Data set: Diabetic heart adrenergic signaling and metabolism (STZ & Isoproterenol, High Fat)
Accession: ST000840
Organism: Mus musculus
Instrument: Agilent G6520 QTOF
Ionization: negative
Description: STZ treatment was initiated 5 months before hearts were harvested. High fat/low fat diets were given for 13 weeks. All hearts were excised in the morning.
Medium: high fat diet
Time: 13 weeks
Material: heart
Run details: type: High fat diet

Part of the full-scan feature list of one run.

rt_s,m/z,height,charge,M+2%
310,213.137,1.4e4,1,-
313,171.128,1.0e4,-,-
313,112.044,9.5e3,-,-
315,88.034,5.8e4,-,-
315,472.158,2.3e4,-,-
320,130.054,5.5e4,-,-
322,937.597,9.2e3,-,-
330,911.591,1.2e4,-,-
330,1072.598,5.6e3,1,-
333,420.106,1.1e4,1,-
333,158.116,5.6e3,1,-
334,303.035,1.5e4,1,-
334,912.594,6.4e3,-,-
336,267.060,3.2e5,1,-
336,157.113,4.8e4,-,-
338,305.033,5.6e3,-,-
339,114.048,1.7e4,1,-
339,291.153,1.3e4,1,-
342,152.034,5.9e3,-,-
345,325.016,9.3e3,-,-
345,221.068,8.1e3,-,-
350,179.045,1.4e4,-,-
350,428.160,1.2e4,-,-
351,786.478,1.7e4,1,-
351,187.122,1.1e4,-,-
352,745.474,5.4e4,1,14
359,220.106,5.3e3,-,-
364,146.072,1.7e4,-,-
366,143.098,5.3e3,1,-
368,848.549,5.0e3,-,-
372,868.542,7.0e3,1,-
376,842.525,2.4e4,-,-
377,771.488,8.3e3,-,-
388,377.068,3.7e4,1,-
394,379.067,1.4e4,1,-
395,843.529,1.2e4,-,-
400,816.535,3.8e4,-,-
401,792.503,2.6e4,1,-
406,817.538,2.0e4,-,-
407,794.501,1.1e4,-,-
409,845.548,7.6e3,-,-
410,770.484,5.2e3,-,-
413,818.522,3.2e4,1,26
413,844.536,1.2e4,-,-
414,697.452,5.2e3,1,24
425,619.263,7.1e4,1,-
426,180.055,4.2e4,-,-
428,356.202,9.0e3,1,-
431,979.981,1.2e5,-,-
433,599.295,4.6e4,1,7
438,182.001,1.8e4,1,6
441,597.277,6.6e3,-,-
443,595.263,1.3e4,-,-
448,980.983,2.7e4,-,-
456,483.095,5.8e3,-,-
461,175.032,9.2e3,-,-
464,572.457,2.0e4,1,-
466,207.057,5.2e3,1,-
468,574.455,7.8e3,-,-
472,884.503,1.1e4,-,-
472,131.062,1.0e4,1,-
475,883.499,2.1e4,-,-
475,857.485,1.2e4,1,-
479,747.488,9.8e4,1,12
479,536.481,9.4e3,-,-
484,242.162,8.1e3,-,-
487,181.954,9.0e3,1,39
489,894.555,6.0e3,1,-
494,564.972,6.9e3,1,21
497,598.472,5.9e3,-,-
498,628.150,1.0e4,-,-
516,126.999,5.3e3,-,-
517,117.048,1.8e4,-,-
518,79.951,6.6e3,-,-
519,500.032,1.9e4,-,-
521,749.052,8.8e4,1,-
521,876.060,3.2e4,1,-
521,999.074,1.5e4,-,-
521,1125.086,8.8e3,-,-
522,499.030,1.3e5,-,-
522,1187.591,6.8e3,1,26
522,106.973,6.5e3,-,-
523,249.009,1.5e5,1,-
523,625.043,8.3e3,-,-
523,752.051,5.8e3,1,-
524,123.999,3.2e6,1,5
524,501.027,2.8e4,1,-
524,1126.084,8.3e3,1,20
525,1124.086,1.4e4,-,-
525,1044.985,1.1e4,1,13
525,1001.071,7.1e3,-,-
526,874.063,8.6e4,1,-
526,624.041,4.4e4,-,-
526,751.049,2.9e4,-,-
526,374.019,1.7e4,-,-
526,251.005,1.6e4,1,5
526,626.038,1.1e4,1,-
526,1000.076,5.2e3,-,-
527,1186.593,5.9e3,2,-
532,1021.056,1.4e4,1,48
532,1146.067,8.8e3,1,53
533,771.033,4.8e4,1,33
533,896.045,3.1e4,1,37
534,646.022,1.6e4,1,27
536,957.565,1.6e4,1,26
537,396.000,1.1e4,1,-
539,918.026,1.4e4,-,-
539,190.043,1.0e4,1,8
539,1043.038,9.2e3,1,-
539,1168.048,5.0e3,1,49
540,521.011,6.6e4,1,20
540,859.500,6.7e3,-,-
541,793.015,2.6e4,1,32
541,668.004,7.0e3,-,-
542,166.007,1.5e4,-,-
542,940.007,7.0e3,1,-
542,920.024,5.6e3,1,17
543,270.990,2.0e5,1,10
543,118.043,8.6e3,-,-
543,1065.019,6.3e3,1,47
544,542.993,4.3e4,1,19
544,176.029,5.6e3,-,-
545,814.996,1.5e4,1,35
546,417.982,4.2e4,1,16
546,689.986,5.1e3,1,35
547,564.974,3.1e4,1,21
547,711.966,1.4e4,1,29
547,836.977,9.7e3,1,35
548,858.959,7.5e3,1,34
550,196.017,9.0e3,1,8
550,586.028,8.4e3,1,20
550,475.939,5.7e3,-,-
551,439.036,2.1e4,1,12
551,178.007,1.3e4,1,-
553,292.044,7.7e4,1,6
553,314.025,9.8e3,1,11
554,460.089,1.6e4,1,8
554,181.955,1.4e4,-,-
554,496.992,7.1e3,1,-
554,607.081,6.0e3,-,-
555,350.000,1.1e4,1,36
555,183.952,5.0e3,-,-
557,127.042,5.8e4,-,-
557,131.074,1.6e4,-,-
557,482.072,5.5e3,-,-
558,174.077,1.1e4,-,-
558,109.033,8.9e3,1,-
558,598.473,6.4e3,-,-
559,145.052,5.1e5,1,1
559,128.028,2.3e4,-,-
560,518.046,7.9e3,1,39
561,313.097,9.0e4,1,3
561,371.054,1.4e4,1,37
562,227.052,1.6e4,-,-
562,481.143,1.3e4,-,-
562,503.124,6.2e3,-,-
563,249.032,6.7e3,-,-
563,978.618,5.1e3,-,-
564,167.033,7.7e4,1,1
564,203.008,3.8e4,1,35
564,335.078,1.8e4,1,4
564,539.107,8.8e3,1,-
565,393.035,6.3e3,-,-
566,124.990,8.1e3,-,-
566,103.033,5.0e3,-,-
567,357.060,1.0e4,1,-
567,568.244,9.2e3,1,-
569,207.027,1.3e4,1,-
570,224.990,9.5e3,1,39
576,893.576,6.9e3,-,-
579,892.573,1.3e4,-,-
579,894.562,6.0e3,-,-
581,122.959,8.9e3,-,-
583,59.009,6.2e3,-,-
584,141.007,1.7e4,1,-
584,246.884,5.3e3,-,-
586,188.928,1.1e4,-,-
589,126.003,5.5e3,-,-
592,104.028,9.0e3,-,-
593,176.033,6.7e3,-,-
594,153.018,5.0e3,-,-
600,325.090,6.7e3,1,9
604,773.502,2.3e4,1,15
605,113.027,5.0e3,-,-
607,131.037,1.8e4,-,-
608,154.052,6.2e4,1,-
608,212.008,7.4e3,-,-
619,94.918,5.2e3,-,-
620,788.493,1.2e4,-,-
620,92.921,8.0e3,-,-
621,268.786,9.2e3,-,-
621,266.789,5.9e3,-,-
621,395.081,5.3e3,-,-
624,868.532,1.6e4,1,51
624,300.024,9.0e3,1,8
624,270.783,6.4e3,-,-
625,145.043,3.4e4,1,-
626,270.960,5.4e3,-,-
632,188.928,8.2e3,-,-
635,246.884,5.7e3,-,-
